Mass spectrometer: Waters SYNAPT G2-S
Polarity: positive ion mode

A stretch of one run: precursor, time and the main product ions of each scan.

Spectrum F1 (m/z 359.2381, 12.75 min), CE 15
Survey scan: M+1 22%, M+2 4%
119.088 : 2%
148.925 : 4%
160.840 : 3%
224.027 : 2%
235.238 : 3%
236.163 : 3%
268.295 : 3%
281.073 : 2%
288.112 : 4%
321.957 : 4%
323.902 : 4%
326.964 : 4%
332.753 : 3%
359.239 : 100%

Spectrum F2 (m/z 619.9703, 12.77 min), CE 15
257.063 : 100%
273.106 : 49%
301.008 : 58%
309.333 : 57%
451.305 : 96%
485.048 : 51%
486.365 : 53%
548.781 : 51%
559.813 : 57%
565.530 : 53%
574.459 : 58%
581.002 : 64%
587.250 : 53%
595.344 : 83%

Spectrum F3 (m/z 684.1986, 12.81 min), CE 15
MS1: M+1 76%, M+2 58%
147.066 : 34%
207.030 : 15%
221.083 : 38%
266.998 : 32%
281.049 : 19%
341.016 : 100%
342.015 : 27%
343.014 : 12%
355.068 : 17%
356.070 : 16%
429.086 : 49%
430.086 : 17%
431.087 : 13%
684.208 : 12%

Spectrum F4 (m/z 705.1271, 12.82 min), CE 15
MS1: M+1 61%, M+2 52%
226.955 : 9%
302.138 : 12%
378.743 : 11%
396.986 : 10%
532.146 : 9%
535.229 : 15%
540.489 : 12%
580.445 : 12%
627.434 : 14%
662.365 : 10%
666.205 : 24%
674.047 : 10%
701.509 : 22%
705.124 : 100%

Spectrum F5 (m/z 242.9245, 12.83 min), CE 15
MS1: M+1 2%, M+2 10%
124.090 : 74%
133.074 : 34%
148.094 : 33%
172.090 : 40%
172.217 : 48%
181.088 : 38%
186.088 : 47%
187.105 : 100%
188.083 : 33%
188.122 : 57%
202.062 : 59%
205.135 : 31%
224.118 : 48%
226.097 : 29%

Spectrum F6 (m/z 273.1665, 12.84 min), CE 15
103.054 : 26%
133.077 : 50%
134.097 : 31%
135.979 : 26%
143.071 : 37%
145.086 : 28%
149.070 : 33%
164.115 : 36%
190.137 : 29%
209.066 : 63%
220.080 : 35%
236.102 : 28%
265.759 : 54%
273.163 : 100%

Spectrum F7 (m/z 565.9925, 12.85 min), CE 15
158.965 : 69%
171.142 : 72%
175.034 : 44%
175.056 : 41%
226.951 : 72%
259.131 : 46%
276.196 : 38%
396.796 : 57%
416.132 : 44%
441.241 : 41%
458.358 : 40%
529.781 : 50%
542.278 : 38%
565.993 : 100%

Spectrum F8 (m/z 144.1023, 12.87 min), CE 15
102.954 : 51%
106.121 : 65%
106.131 : 54%
108.139 : 58%
110.110 : 58%
115.053 : 100%
115.137 : 94%
121.077 : 67%
127.115 : 51%
127.856 : 69%
128.063 : 64%
129.002 : 69%
134.980 : 65%
144.103 : 69%

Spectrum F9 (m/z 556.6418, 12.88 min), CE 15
109.070 : 70%
159.968 : 100%
161.098 : 75%
247.102 : 80%
283.261 : 98%
288.769 : 65%
307.108 : 65%
351.842 : 75%
421.056 : 88%
433.803 : 93%
442.443 : 75%
451.365 : 98%
495.684 : 90%
539.229 : 75%

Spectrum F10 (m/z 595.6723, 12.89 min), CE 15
106.950 : 21%
122.925 : 100%
123.052 : 18%
191.026 : 19%
193.970 : 23%
200.867 : 34%
222.013 : 20%
236.280 : 20%
240.004 : 26%
252.970 : 25%
255.102 : 17%
332.172 : 31%
371.230 : 16%
534.339 : 30%

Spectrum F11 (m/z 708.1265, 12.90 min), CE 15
234.805 : 31%
264.877 : 38%
302.798 : 30%
326.387 : 39%
533.024 : 23%
551.326 : 31%
559.359 : 30%
662.394 : 60%
662.409 : 30%
665.459 : 23%
673.292 : 44%
675.053 : 23%
695.066 : 23%
708.124 : 100%

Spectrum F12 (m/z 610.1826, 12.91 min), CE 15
150.050 : 11%
205.052 : 11%
214.108 : 10%
221.085 : 22%
266.998 : 64%
269.004 : 12%
281.049 : 24%
282.043 : 14%
326.961 : 21%
355.070 : 100%
356.060 : 22%
519.205 : 11%
574.371 : 12%
585.986 : 11%
